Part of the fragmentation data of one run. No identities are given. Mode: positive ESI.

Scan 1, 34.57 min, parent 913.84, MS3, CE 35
871.0613 / 100; 820.9357 / 81; 784.4025 / 60; 904.0258 / 56; 782.4875 / 34
300.9454 / 33; 455.4223 / 27; 831.5801 / 21; 354.2929 / 19; 727.7961 / 14
655.3240 / 13; 783.4999 / 12

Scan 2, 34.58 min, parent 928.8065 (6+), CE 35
1046.9587 / 100; 1043.3413 / 38; 1985.5082 / 21; 1966.0671 / 21; 1083.6167 / 18
340.1989 / 17; 1080.8022 / 17; 1004.6331 / 16; 1085.1464 / 14; 897.7110 / 14
898.3939 / 13; 1009.4617 / 13; 1026.8430 / 12; 978.8508 / 12; 1137.3000 / 12
1011.2735 / 12; 1057.8186 / 11; 1080.0851 / 11

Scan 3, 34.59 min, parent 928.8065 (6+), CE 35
1046.9521 / 100; 1999.4298 / 44; 1993.0531 / 36; 1043.3320 / 32; 1137.4576 / 26
898.2224 / 24; 1083.5444 / 24; 1080.5320 / 23; 978.5508 / 23; 1084.6655 / 21
1004.5947 / 19; 1009.5623 / 17; 975.0845 / 16; 1019.8547 / 15; 915.9211 / 15
1027.4138 / 14; 1058.1051 / 14; 1146.9052 / 13

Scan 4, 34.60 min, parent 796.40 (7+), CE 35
918.0368 / 100; 1983.0201 / 29; 914.3773 / 23; 765.2879 / 17; 838.6584 / 17
860.5143 / 17; 1999.7312 / 17; 878.6484 / 15; 897.7837 / 14; 1978.0997 / 14
895.1519 / 14; 898.4348 / 14; 868.0674 / 13; 1924.4801 / 12; 866.8563 / 11
872.7741 / 11; 1042.9404 / 11; 762.3904 / 11

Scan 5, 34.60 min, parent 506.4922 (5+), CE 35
616.1448 / 100; 589.7396 / 67; 496.2606 / 43; 611.4307 / 35; 613.9687 / 34
518.6314 / 25; 1954.7616 / 22; 609.5567 / 21; 1998.5276 / 21; 480.7083 / 19
1996.2273 / 18; 585.4618 / 18; 459.3338 / 17; 1972.5304 / 17; 595.9999 / 16
1986.7028 / 16; 581.3284 / 14; 690.9150 / 14

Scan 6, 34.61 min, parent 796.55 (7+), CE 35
917.8230 / 100; 1913.5099 / 61; 918.4711 / 50; 914.7172 / 45; 898.4234 / 41
841.7271 / 35; 860.5610 / 33; 838.6061 / 30; 895.0771 / 29; 1953.3314 / 29
1983.1949 / 29; 1988.8590 / 29; 1997.4430 / 26; 930.2747 / 23; 1949.7566 / 23
1009.4749 / 21; 1998.4554 / 20; 1975.0360 / 18

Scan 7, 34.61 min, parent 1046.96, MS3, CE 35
1004.6411 / 100; 1020.7295 / 74; 1031.6018 / 72; 1024.1691 / 53; 962.5371 / 43
968.3115 / 42; 1001.2539 / 34; 936.0754 / 30; 585.7856 / 27; 914.5721 / 26
976.6931 / 25; 1001.9941 / 23; 1009.0952 / 18; 876.9647 / 16; 1015.0988 / 15
906.6975 / 15; 509.5126 / 14; 894.2482 / 12

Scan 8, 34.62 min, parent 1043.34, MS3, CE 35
859.8574 / 100; 396.5160 / 77; 793.5745 / 63; 948.2205 / 54; 999.2524 / 21

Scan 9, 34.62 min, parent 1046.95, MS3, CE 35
998.6293 / 100; 1015.3430 / 99; 986.7804 / 97; 930.4673 / 82; 1010.6775 / 54
509.3925 / 49; 995.0371 / 47; 585.3276 / 23; 652.8840 / 13; 666.4808 / 13
950.6981 / 12; 1031.5657 / 8

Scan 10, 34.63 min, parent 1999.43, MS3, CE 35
1988.1396 / 100; 1982.2756 / 64; 1973.8208 / 51; 1891.8428 / 42; 1961.1638 / 35
1997.3440 / 34; 1978.1057 / 30; 1926.5242 / 28; 1995.5432 / 22; 1963.0229 / 22
1965.5198 / 20; 1912.4512 / 18; 1924.1086 / 17; 1989.0513 / 17; 1949.4922 / 16
1964.1133 / 15; 1992.8987 / 15; 1877.6001 / 12

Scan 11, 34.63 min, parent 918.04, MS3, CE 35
841.7341 / 100; 861.3770 / 96; 891.4128 / 73; 790.8171 / 66; 819.1337 / 65
792.1778 / 41; 903.8941 / 41; 340.0925 / 39; 681.5350 / 37; 804.7177 / 37
834.3023 / 31; 871.4942 / 31; 835.3821 / 26; 610.8836 / 23; 863.1588 / 22
759.6213 / 21; 514.3633 / 18; 906.2513 / 17

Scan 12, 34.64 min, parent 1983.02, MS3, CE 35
1948.9851 / 100; 1930.8342 / 83; 1940.0012 / 73; 1978.2703 / 68; 1974.3792 / 57
1967.8772 / 48; 1979.9968 / 43; 1971.3293 / 35; 1961.7249 / 35; 1963.5779 / 35
1889.3792 / 31; 1929.3311 / 28; 1793.0627 / 27; 1942.7170 / 26; 1950.2327 / 24
1948.3748 / 20; 1966.0149 / 14; 1960.0859 / 13

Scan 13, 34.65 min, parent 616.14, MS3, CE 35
566.2023 / 100; 484.8203 / 92; 578.6396 / 91; 572.8489 / 86; 540.0087 / 50
598.8307 / 45; 553.5042 / 40; 544.4966 / 39; 526.6519 / 33; 216.0918 / 33
523.4350 / 31; 555.5701 / 24; 451.8655 / 22; 563.5822 / 22; 269.3097 / 22
527.7390 / 18; 426.5101 / 17; 379.4509 / 16

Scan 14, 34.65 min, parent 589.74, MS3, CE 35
561.4969 / 100; 515.9778 / 28; 467.6529 / 28; 552.5005 / 17; 556.8094 / 14
533.2779 / 13; 510.6040 / 13; 251.4523 / 12; 270.2592 / 11; 525.5991 / 10
509.7203 / 10; 523.8173 / 7; 269.3615 / 6; 580.5508 / 4; 473.4940 / 3

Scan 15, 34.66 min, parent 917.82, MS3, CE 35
898.9702 / 100; 712.6688 / 99; 818.8121 / 87; 792.1684 / 79; 902.7177 / 47
907.4075 / 43; 794.5389 / 31; 891.9588 / 28; 422.4626 / 24; 401.1882 / 21
789.3332 / 19; 651.4295 / 19; 784.4666 / 17; 439.5754 / 17; 322.3239 / 8
706.1757 / 7

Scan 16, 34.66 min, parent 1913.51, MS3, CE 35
1911.8108 / 100; 1797.4436 / 93; 1826.7415 / 67; 1909.4224 / 65; 1895.0354 / 48
1789.3105 / 43; 1822.7896 / 41; 1845.1594 / 29; 1863.1208 / 22; 1899.2446 / 20
1857.2979 / 19; 1671.5059 / 18; 1872.2742 / 17; 1877.1660 / 14; 1901.6763 / 13
1905.0657 / 13; 1881.2563 / 12; 1822.0562 / 11

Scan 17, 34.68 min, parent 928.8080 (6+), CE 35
1046.7454 / 100; 1026.9307 / 49; 898.3571 / 39; 1080.3533 / 30; 1004.5610 / 27
1057.8408 / 25; 1994.9332 / 24; 1085.1108 / 24; 1043.1315 / 24; 1977.6171 / 23
1047.4113 / 22; 1077.5702 / 20; 980.1188 / 20; 978.8291 / 20; 1083.5183 / 19
1032.3066 / 19; 1010.0820 / 19; 1066.6224 / 19

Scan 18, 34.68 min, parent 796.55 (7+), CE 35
918.0534 / 100; 1942.2214 / 42; 1968.5900 / 36; 1957.3289 / 35; 898.1696 / 32
765.1710 / 30; 1997.9093 / 29; 1977.9781 / 23; 914.4257 / 21; 1062.2634 / 21
872.6797 / 20; 1998.9288 / 18; 1995.6053 / 16; 867.9771 / 16; 762.5527 / 16
1973.8752 / 16; 895.3904 / 16; 770.3058 / 14

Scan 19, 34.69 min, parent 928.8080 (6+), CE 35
1046.7400 / 100; 1958.9353 / 83; 1988.3580 / 59; 1927.3137 / 48; 898.2726 / 34
1993.0016 / 34; 1999.5477 / 32; 1083.6001 / 28; 1978.0111 / 25; 1984.0891 / 22
1043.8866 / 20; 1137.2750 / 19; 1080.1163 / 19; 1965.8578 / 19; 1897.3221 / 18
1009.3823 / 18; 1969.5784 / 16; 1027.1738 / 16

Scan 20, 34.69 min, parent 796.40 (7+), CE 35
918.1159 / 100; 765.2803 / 31; 914.3609 / 30; 898.1992 / 30; 769.8793 / 17
841.8589 / 16; 860.6321 / 15; 838.5951 / 14; 895.1860 / 14; 922.3821 / 14
868.1496 / 14; 1963.5291 / 14; 857.5789 / 14; 1009.6135 / 13; 856.0672 / 13
1062.2432 / 12; 864.9082 / 11; 783.6487 / 11

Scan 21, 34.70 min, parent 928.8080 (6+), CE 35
1046.7987 / 100; 1027.2181 / 41; 898.3282 / 38; 1084.1583 / 32; 1080.1089 / 29
1085.0974 / 29; 1939.4261 / 28; 1043.1957 / 26; 1047.5420 / 23; 1876.1674 / 22
1077.3224 / 22; 1020.3716 / 22; 1009.8811 / 22; 895.3121 / 22; 1057.9807 / 20
1176.7811 / 19; 917.1939 / 19; 1083.5297 / 19

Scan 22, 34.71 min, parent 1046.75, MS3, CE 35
926.3080 / 100; 1012.6138 / 69; 1028.3398 / 27; 994.9155 / 25; 1017.8027 / 25
1026.7123 / 25; 684.4597 / 22; 995.6804 / 20; 990.5383 / 20; 829.5323 / 19
550.3967 / 19; 736.7421 / 15; 984.4985 / 14; 414.5356 / 12; 627.4620 / 10
883.6310 / 7; 885.0156 / 5

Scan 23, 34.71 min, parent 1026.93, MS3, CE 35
997.4918 / 100; 837.4666 / 40; 796.0663 / 20; 673.4421 / 14; 316.4859 / 9

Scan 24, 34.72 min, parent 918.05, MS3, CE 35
886.6639 / 100; 842.1976 / 62; 837.3055 / 55; 895.0836 / 52; 757.6329 / 47
904.5588 / 33; 877.6788 / 30; 618.0191 / 30; 903.2857 / 28; 664.4422 / 21
839.1062 / 21; 794.8851 / 19; 302.1196 / 13; 340.3544 / 11; 455.3406 / 9
897.5300 / 6; 907.7397 / 6; 553.4757 / 5

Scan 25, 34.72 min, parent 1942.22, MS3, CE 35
1939.4597 / 100; 1917.5337 / 76; 1940.0647 / 67; 1912.0867 / 62; 1849.7075 / 61
1844.4956 / 46; 1874.8801 / 40; 1892.5518 / 36; 1937.6946 / 34; 1931.4353 / 33
1900.4407 / 31; 1909.9026 / 30; 1923.6609 / 25; 1883.4832 / 24; 1921.1150 / 23
1885.3044 / 22; 1839.8740 / 18; 1935.0925 / 17

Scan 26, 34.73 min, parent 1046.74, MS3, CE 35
1020.0759 / 100; 927.7877 / 90; 982.7805 / 90; 915.5731 / 32; 929.4528 / 28
926.2484 / 23; 1004.8311 / 23; 936.1515 / 22; 874.0198 / 15; 1030.7096 / 13
352.9882 / 12; 931.2729 / 11; 584.4471 / 5

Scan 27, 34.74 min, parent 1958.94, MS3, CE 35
1936.3572 / 100; 1886.0830 / 99; 1931.9792 / 77; 1910.4099 / 52; 1866.4509 / 45
1836.3618 / 38; 1897.8921 / 30; 1939.3254 / 23; 1921.5793 / 21; 1926.0452 / 20
1887.3428 / 19; 1932.9209 / 18; 1938.6355 / 16; 1929.7209 / 15; 1862.4333 / 15
1955.1375 / 13; 1956.0364 / 11; 1937.2053 / 11

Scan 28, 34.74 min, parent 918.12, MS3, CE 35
839.1465 / 100; 795.6147 / 91; 841.9381 / 73; 903.0958 / 69; 883.7175 / 63
793.0491 / 58; 867.6247 / 46; 696.3846 / 26; 902.4584 / 22; 895.8162 / 15
809.1219 / 5

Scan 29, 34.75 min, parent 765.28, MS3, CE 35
741.9394 / 100; 659.5836 / 57; 244.2960 / 40; 679.4664 / 39; 694.8095 / 24

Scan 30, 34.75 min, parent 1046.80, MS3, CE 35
1009.7714 / 100; 967.2681 / 98; 930.3313 / 77; 935.6331 / 77; 962.3685 / 50
793.3799 / 42; 994.9979 / 31; 400.9602 / 28; 610.3665 / 27; 469.4790 / 21
888.0323 / 10; 1000.4734 / 9; 837.0233 / 8; 896.7827 / 7; 842.4584 / 6

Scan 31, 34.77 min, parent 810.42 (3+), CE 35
1072.8964 / 100; 1974.7665 / 12; 1927.9266 / 11; 898.0881 / 10; 1984.6940 / 10
1980.1691 / 10; 1971.9393 / 8; 1969.1180 / 7; 715.7156 / 6; 898.8793 / 6
918.1433 / 5; 1985.7499 / 5; 1991.4861 / 5; 1944.8079 / 4; 1942.9786 / 4
1989.4667 / 4; 895.1233 / 3; 285.3133 / 3

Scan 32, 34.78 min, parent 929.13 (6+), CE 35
1953.3522 / 100; 1046.8174 / 45; 1996.5289 / 36; 1939.8370 / 30; 1043.3303 / 25
1897.8666 / 22; 1958.5927 / 19; 1027.1810 / 19; 1994.3180 / 17; 857.2508 / 16
1055.0366 / 13; 1039.5864 / 12; 842.4365 / 12; 1893.3671 / 12; 795.7181 / 11
1995.1781 / 11; 898.3687 / 11; 1956.8011 / 10

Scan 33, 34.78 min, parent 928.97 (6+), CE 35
1047.0653 / 100; 1925.8678 / 98; 1999.9236 / 91; 1960.5953 / 89; 1995.3947 / 72
1983.3934 / 68; 1962.1730 / 62; 1970.0422 / 52; 1036.5598 / 51; 1070.9309 / 46
860.9201 / 37; 1999.1429 / 37; 1993.6057 / 35; 1137.3036 / 35; 1957.9104 / 34
1903.0339 / 33; 1940.3016 / 33; 1988.6804 / 31

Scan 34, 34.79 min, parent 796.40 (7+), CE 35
918.0854 / 100; 1986.9373 / 64; 1827.6173 / 56; 1984.6432 / 46; 898.2839 / 39
765.1710 / 33; 812.5245 / 32; 767.3277 / 31; 1954.6770 / 31; 1917.6910 / 30
1930.1832 / 28; 872.5648 / 28; 1944.4449 / 28; 1963.1708 / 27; 1995.1296 / 26
900.2975 / 25; 1990.6505 / 24; 770.0202 / 23

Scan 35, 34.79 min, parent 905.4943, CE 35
788.4205 / 100; 770.3919 / 62; 752.4230 / 59; 869.4554 / 19; 717.3544 / 17
887.1193 / 17; 887.8554 / 13; 699.0590 / 8; 734.2997 / 8; 814.6982 / 7
681.0270 / 7; 681.6987 / 6; 651.4861 / 4; 616.6540 / 4; 571.1584 / 4
580.5468 / 4; 598.0706 / 3; 735.3141 / 3

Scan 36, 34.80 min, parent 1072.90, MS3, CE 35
917.2594 / 100; 1054.7966 / 80; 899.8489 / 53; 1055.6235 / 50; 881.6693 / 48
1042.5688 / 44; 909.3048 / 43; 967.9211 / 41; 1008.5823 / 33; 958.7041 / 31
999.6738 / 28; 816.6560 / 27; 938.1160 / 26; 1051.0608 / 23; 676.6983 / 23
908.5598 / 20; 1000.5173 / 20; 993.4277 / 20

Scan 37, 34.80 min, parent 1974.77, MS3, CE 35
1944.8391 / 100; 1946.4299 / 96; 1900.2017 / 39; 1948.3521 / 33; 1852.7288 / 19
1898.9014 / 15; 1867.9048 / 15; 1862.9375 / 14; 1957.4441 / 14; 1963.4817 / 13
1960.4626 / 12; 1967.0925 / 12; 1941.2061 / 11; 1919.3860 / 11; 1952.9229 / 11
1972.8274 / 10; 1854.6650 / 10; 1907.6638 / 10

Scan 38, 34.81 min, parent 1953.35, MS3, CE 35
1935.6619 / 100; 1904.1843 / 75; 1944.3230 / 52; 1945.8428 / 49; 1930.3977 / 44
1951.7771 / 43; 1912.9358 / 35; 1947.4709 / 33; 1891.7573 / 26; 1915.8779 / 21
1813.5168 / 18; 1877.9575 / 18; 1937.8213 / 16; 1924.4167 / 14; 1860.1445 / 11
1937.0154 / 10; 1943.0808 / 8; 1899.3079 / 8

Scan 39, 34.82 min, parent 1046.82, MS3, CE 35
1020.0090 / 100; 1009.9673 / 70; 947.6329 / 64; 987.2319 / 37; 1031.0580 / 21
949.5897 / 17; 533.3597 / 13; 849.5465 / 7

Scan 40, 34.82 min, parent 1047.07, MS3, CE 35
1009.6581 / 100; 961.7664 / 53; 930.4139 / 47; 1013.3054 / 38; 1020.0840 / 33
460.9909 / 24; 958.2200 / 24; 873.8829 / 22; 994.3813 / 20; 834.5750 / 19
947.6152 / 18; 518.1698 / 18; 894.4749 / 13; 386.3506 / 13; 898.9425 / 11
966.4740 / 10; 901.1179 / 4

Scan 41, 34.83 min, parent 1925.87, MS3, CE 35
1844.2659 / 100; 1916.2778 / 48; 1892.6838 / 47; 1901.2593 / 31; 1903.1692 / 22
1813.5381 / 22; 1854.9609 / 19; 1903.9246 / 15; 1873.7305 / 10; 1918.6709 / 10
1835.0276 / 8; 1899.8445 / 8; 1900.4502 / 7; 1737.9087 / 7; 1810.9404 / 5
1793.4927 / 4; 1837.2305 / 4; 1920.2329 / 4

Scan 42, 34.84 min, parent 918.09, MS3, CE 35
375.6770 / 100; 807.5665 / 67; 894.4625 / 41; 750.7268 / 34; 661.2429 / 29

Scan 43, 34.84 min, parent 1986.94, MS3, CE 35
1982.8313 / 100; 1958.4211 / 57; 1919.7634 / 29; 1858.0540 / 18; 1925.0593 / 18
1974.9380 / 18; 1951.4673 / 17; 1902.6826 / 16; 1939.8035 / 14; 1983.8767 / 14
1907.4248 / 13; 1968.9612 / 12; 1940.5811 / 11; 1967.7004 / 11; 1916.4265 / 10
1978.3613 / 10; 1975.8804 / 9; 1941.3259 / 9

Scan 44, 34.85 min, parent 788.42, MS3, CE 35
770.4364 / 100; 752.4749 / 58; 642.3666 / 8; 726.4326 / 7; 734.3082 / 7
597.6111 / 5; 660.4628 / 4; 753.2211 / 4; 689.0738 / 4; 760.4083 / 4
744.5218 / 4; 687.4172 / 3; 624.4779 / 3; 735.5690 / 3; 669.5515 / 3
623.7961 / 2; 561.5140 / 2; 743.3755 / 2

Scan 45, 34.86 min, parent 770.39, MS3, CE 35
752.3795 / 100; 734.4818 / 53; 716.2733 / 9; 543.2431 / 8; 735.2798 / 6
363.0773 / 6; 753.1844 / 5; 410.1871 / 5; 635.0649 / 5; 465.2646 / 5
600.4366 / 5; 707.6398 / 4; 564.4451 / 4; 624.3035 / 4; 424.5358 / 3
409.1276 / 3; 338.2600 / 3; 328.9698 / 3

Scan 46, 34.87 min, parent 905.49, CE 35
788.4545 / 100; 770.4156 / 87; 752.3690 / 51; 869.6182 / 20; 887.5118 / 19
717.4677 / 18; 699.3834 / 17; 681.3584 / 13; 734.3269 / 11; 851.3339 / 6
598.2960 / 6; 753.4333 / 5; 616.4089 / 4; 705.4257 / 4; 868.9272 / 4
642.5044 / 3; 663.3348 / 3; 682.0933 / 3

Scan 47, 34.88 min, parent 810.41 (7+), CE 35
898.2781 / 100; 1993.7023 / 58; 918.1272 / 40; 1987.5378 / 37; 1941.8739 / 36
1967.0392 / 29; 1072.5735 / 23; 1972.2424 / 20; 1898.4091 / 20; 1959.5310 / 17
895.2863 / 17; 1974.6262 / 17; 1073.3499 / 17; 1873.2423 / 16; 1009.5112 / 16
1903.0699 / 14; 1999.5911 / 14; 1994.5070 / 14

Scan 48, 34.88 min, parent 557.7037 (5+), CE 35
1980.4744 / 100; 1970.6898 / 78; 664.2213 / 61; 1965.2527 / 39; 1994.7650 / 37
1978.0975 / 33; 1956.8627 / 27; 1981.2395 / 25; 1997.4592 / 25; 1991.7321 / 24
659.8243 / 23; 1973.1658 / 21; 1912.2350 / 21; 1985.3744 / 19; 664.8392 / 18
658.0251 / 18; 1995.5770 / 18; 1979.2250 / 18

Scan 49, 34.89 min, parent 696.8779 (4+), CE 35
1980.4177 / 100; 659.6922 / 49; 664.4990 / 43; 1999.9421 / 43; 1986.1610 / 41
643.1317 / 31; 841.9321 / 25; 1941.7308 / 25; 660.3267 / 24; 635.6441 / 22
1975.7892 / 20; 655.2725 / 20; 1992.8273 / 19; 1973.0533 / 17; 610.4641 / 17
885.2548 / 16; 1969.5895 / 15; 1929.8724 / 14

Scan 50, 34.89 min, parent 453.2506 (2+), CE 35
529.1684 / 100; 788.4088 / 70; 428.1826 / 39; 377.2088 / 37; 444.1892 / 29
435.4016 / 25; 478.2907 / 23; 770.3054 / 22; 385.6994 / 13; 394.6980 / 8
615.9445 / 6; 752.5286 / 5; 530.0556 / 5; 687.5251 / 4; 437.1791 / 4
716.7733 / 4; 577.5927 / 3; 328.9420 / 3

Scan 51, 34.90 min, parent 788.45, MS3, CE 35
770.5653 / 100; 752.5455 / 54; 753.5934 / 16; 543.7275 / 13; 652.3323 / 10
660.4484 / 9; 642.1633 / 9; 624.5617 / 8; 442.0532 / 7; 541.0710 / 6
717.3209 / 6; 734.4157 / 5; 735.1027 / 4; 716.2189 / 3; 726.4307 / 3
615.1479 / 2

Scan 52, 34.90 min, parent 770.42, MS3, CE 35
752.4153 / 100; 553.4736 / 59; 558.2797 / 58; 753.3865 / 57; 636.5228 / 24
653.7573 / 20; 524.6633 / 16; 707.3231 / 12; 615.7579 / 8; 624.3636 / 7
664.3229 / 6

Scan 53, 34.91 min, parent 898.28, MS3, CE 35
670.8555 / 100; 829.3345 / 74; 340.0382 / 65; 865.7200 / 65; 788.4866 / 54
342.2306 / 35; 789.9173 / 29; 682.1879 / 27; 782.6510 / 23; 273.6871 / 19
741.9863 / 19; 584.7693 / 18; 807.4788 / 16; 804.6246 / 15; 673.7417 / 11

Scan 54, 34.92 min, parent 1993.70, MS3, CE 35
1958.6516 / 100; 1949.3677 / 50; 1989.1716 / 39; 1964.9514 / 34; 1945.1685 / 29
1933.6086 / 20; 1974.8669 / 18; 1956.5259 / 17; 1973.1924 / 15; 1922.3794 / 13
1961.1897 / 12; 1896.7334 / 10; 1880.9895 / 9; 1976.9744 / 9; 1928.1472 / 8
1983.7209 / 8; 1955.6333 / 8; 1975.7756 / 8

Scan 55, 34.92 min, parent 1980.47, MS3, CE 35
1941.3992 / 100; 1978.8303 / 86; 1960.4338 / 49; 1974.2009 / 43; 1964.8877 / 39
1943.1594 / 30; 1834.2393 / 30; 1950.8088 / 28; 1976.6042 / 26; 1961.7742 / 25
1974.8904 / 25; 1894.1104 / 23; 1957.1504 / 19; 1962.4641 / 17; 1944.8640 / 17
1968.3884 / 15; 1936.4070 / 15; 1975.5210 / 15

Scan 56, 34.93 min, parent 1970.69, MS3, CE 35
1955.2339 / 100; 1952.7542 / 49; 1966.4941 / 32; 1967.2095 / 22; 1929.6301 / 18
1914.3464 / 16; 1947.5615 / 16; 1931.7776 / 13; 1899.8296 / 11; 1864.9504 / 10
1915.1970 / 8; 1923.9587 / 8; 1760.5020 / 8; 1939.9832 / 8; 1956.8000 / 6
1960.2327 / 5; 1863.8621 / 4; 1891.3774 / 4

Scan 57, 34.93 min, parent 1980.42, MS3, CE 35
1927.5237 / 100; 1954.5356 / 50; 1936.9192 / 24; 1970.4070 / 23; 1967.5276 / 22
1959.9080 / 17; 1866.9761 / 15; 1942.0378 / 14; 1965.2429 / 11; 1949.2913 / 11
1974.3169 / 9; 1882.5005 / 8; 1953.0618 / 8; 1933.8699 / 8; 1947.6233 / 8
1957.3523 / 8; 1906.0613 / 7; 1952.1680 / 7

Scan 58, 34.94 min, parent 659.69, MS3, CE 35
610.4481 / 100; 519.3696 / 31; 602.8920 / 25; 620.8259 / 17; 583.0903 / 12
650.3765 / 8; 599.5587 / 8; 520.1277 / 8; 575.5723 / 8; 598.5080 / 8
457.9216 / 7; 458.9520 / 7; 614.9153 / 6; 611.4985 / 6; 536.9130 / 5
312.2561 / 5; 582.0600 / 5; 534.1954 / 4

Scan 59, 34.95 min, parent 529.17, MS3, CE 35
511.3225 / 100; 383.2305 / 79; 512.2549 / 63; 332.3264 / 48; 493.3839 / 37
494.5704 / 33; 413.3413 / 31; 321.1389 / 29; 465.1488 / 28; 173.8553 / 16
467.2034 / 12; 312.3233 / 6

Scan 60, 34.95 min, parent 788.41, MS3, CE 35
752.4639 / 100; 770.1216 / 70; 734.3148 / 68; 533.6310 / 27; 753.6713 / 14

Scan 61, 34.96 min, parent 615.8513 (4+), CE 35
583.4203 / 100; 739.7123 / 54; 777.7458 / 41; 555.0769 / 19; 740.3658 / 14
600.4949 / 11; 576.3305 / 11; 777.1158 / 8; 701.8288 / 7; 582.7772 / 6
1980.3112 / 5; 572.2116 / 4; 550.0456 / 4; 1964.5276 / 4; 658.6475 / 3
733.7667 / 3; 579.0374 / 3; 431.9409 / 3

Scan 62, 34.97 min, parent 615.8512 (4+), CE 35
583.3250 / 100; 739.7226 / 71; 777.4375 / 47; 555.0428 / 20; 1986.4939 / 10
701.6539 / 9; 658.7576 / 8; 576.2776 / 7; 600.4321 / 6; 578.9874 / 6
549.9734 / 6; 771.5662 / 5; 1985.2424 / 5; 1969.6664 / 3; 1988.7083 / 3
647.0789 / 3; 584.4055 / 3; 572.1152 / 3

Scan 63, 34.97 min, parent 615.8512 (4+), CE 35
583.4525 / 100; 740.0359 / 71; 777.5209 / 43; 555.2067 / 19; 1944.0829 / 18
1979.9301 / 16; 1995.7985 / 10; 600.5436 / 9; 778.2943 / 9; 701.7507 / 8
576.3759 / 6; 1985.5013 / 6; 1948.4714 / 5; 432.0428 / 5; 658.6186 / 5
571.9562 / 5; 607.4765 / 5; 1983.4299 / 5

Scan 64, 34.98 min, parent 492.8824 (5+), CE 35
583.3337 / 100; 739.7915 / 29; 549.9865 / 26; 437.4568 / 21; 555.0080 / 21
465.7368 / 16; 1985.1980 / 10; 579.0614 / 8; 412.8296 / 7; 576.3040 / 6
466.7857 / 6; 1946.3644 / 5; 482.5867 / 5; 602.2912 / 4; 1943.9602 / 4
715.4304 / 4; 1975.0154 / 4; 698.5131 / 3

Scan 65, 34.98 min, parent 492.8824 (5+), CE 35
583.2506 / 100; 549.9247 / 25; 739.6663 / 25; 437.5418 / 23; 555.0367 / 21
1983.2579 / 15; 412.6751 / 11; 465.6318 / 10; 715.3950 / 7; 578.9706 / 7
576.3211 / 4; 584.2487 / 4; 1999.5487 / 4; 480.3781 / 3; 466.8317 / 3
734.1075 / 3; 426.0838 / 3; 620.6456 / 3

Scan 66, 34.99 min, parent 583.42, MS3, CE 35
431.8129 / 100; 519.3838 / 90; 550.0623 / 79; 506.9892 / 46; 520.0298 / 30
501.5498 / 21; 573.6188 / 21; 510.9379 / 20; 572.2623 / 18; 555.6677 / 16
558.5776 / 16; 552.7678 / 14; 500.9343 / 13; 568.9368 / 12; 463.6610 / 12
471.4971 / 12; 464.4294 / 11; 539.9201 / 10

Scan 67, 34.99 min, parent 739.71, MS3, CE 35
701.7432 / 100; 696.0182 / 50; 728.0032 / 47; 646.9451 / 21; 724.4726 / 20
728.6667 / 20; 647.7319 / 20; 583.0204 / 19; 730.1759 / 18; 659.3447 / 17
697.1303 / 14; 658.6789 / 12; 620.7635 / 11; 675.9830 / 10; 683.1763 / 10
725.2816 / 9; 706.9398 / 9; 690.9258 / 8

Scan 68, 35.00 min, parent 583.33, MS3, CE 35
519.6192 / 100; 431.7557 / 59; 549.8177 / 32; 506.8616 / 15; 573.4410 / 14
567.7662 / 11; 551.0173 / 11; 365.5043 / 11; 510.8787 / 10; 574.7579 / 9
547.6644 / 8; 554.9649 / 8; 454.4017 / 8; 541.0658 / 8; 382.4140 / 7
572.1080 / 7; 526.2262 / 7; 489.3282 / 6

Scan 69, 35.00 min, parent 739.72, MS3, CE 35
728.1369 / 100; 701.6053 / 86; 658.4159 / 51; 724.6014 / 41; 647.3023 / 37
730.3970 / 36; 722.2662 / 34; 583.1575 / 26; 652.7038 / 19; 695.5825 / 18
668.5504 / 18; 620.4001 / 15; 706.6364 / 15; 723.1912 / 12; 659.1375 / 11
696.4682 / 10; 415.8677 / 10; 685.2230 / 10

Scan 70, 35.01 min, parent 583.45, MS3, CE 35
519.4491 / 100; 431.9070 / 79; 549.8597 / 61; 520.2988 / 34; 572.2336 / 27
544.5869 / 16; 511.3302 / 16; 567.7678 / 16; 501.0755 / 15; 507.4831 / 14
506.8627 / 14; 464.2610 / 13; 574.8333 / 9; 550.8057 / 9; 501.8837 / 9
555.2961 / 8; 489.0304 / 8; 470.6661 / 8

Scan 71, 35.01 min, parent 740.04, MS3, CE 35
728.0887 / 100; 701.7703 / 41; 728.7271 / 26; 724.5731 / 22; 658.6437 / 21
647.1541 / 20; 702.4653 / 18; 719.0252 / 17; 648.0462 / 14; 696.0570 / 14
729.4649 / 12; 621.0153 / 12; 582.9787 / 11; 707.2000 / 11; 704.8342 / 10
638.5800 / 10; 620.3956 / 9; 696.7701 / 8

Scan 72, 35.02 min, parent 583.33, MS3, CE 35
519.6419 / 100; 431.7974 / 46; 572.0502 / 44; 506.9890 / 39; 554.8975 / 39
550.2910 / 26; 551.0841 / 17; 530.1500 / 14; 547.8887 / 11; 510.9399 / 11
464.1586 / 10; 549.3489 / 10; 558.4161 / 10; 501.2885 / 10; 573.4429 / 9
497.8414 / 8; 574.9802 / 8; 471.2007 / 7

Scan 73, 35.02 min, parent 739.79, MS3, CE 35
695.8920 / 100; 647.0444 / 99; 701.9339 / 98; 728.0297 / 74; 728.6392 / 72
658.5477 / 64; 724.5032 / 57; 730.3676 / 55; 647.7023 / 47; 659.1729 / 35
720.3897 / 35; 619.6729 / 32; 681.3088 / 27; 729.5987 / 25; 616.5534 / 24
454.3621 / 24; 601.2227 / 21; 620.9464 / 21

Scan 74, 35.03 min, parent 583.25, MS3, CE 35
431.8646 / 100; 549.9606 / 78; 554.9271 / 59; 572.3328 / 50; 519.3034 / 48
571.3383 / 33; 519.9465 / 30; 506.9626 / 26; 567.7498 / 21; 558.5875 / 21
573.5279 / 20; 510.9689 / 17; 526.2419 / 16; 550.8244 / 16; 426.0971 / 14
534.2747 / 13; 494.3030 / 12; 570.6187 / 11

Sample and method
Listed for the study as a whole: food metagenome, blank sample
Instrument: LTQ-FT (Thermo Fisher Scientific)
Run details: food: Liquid milk; organism: food metagenome
Data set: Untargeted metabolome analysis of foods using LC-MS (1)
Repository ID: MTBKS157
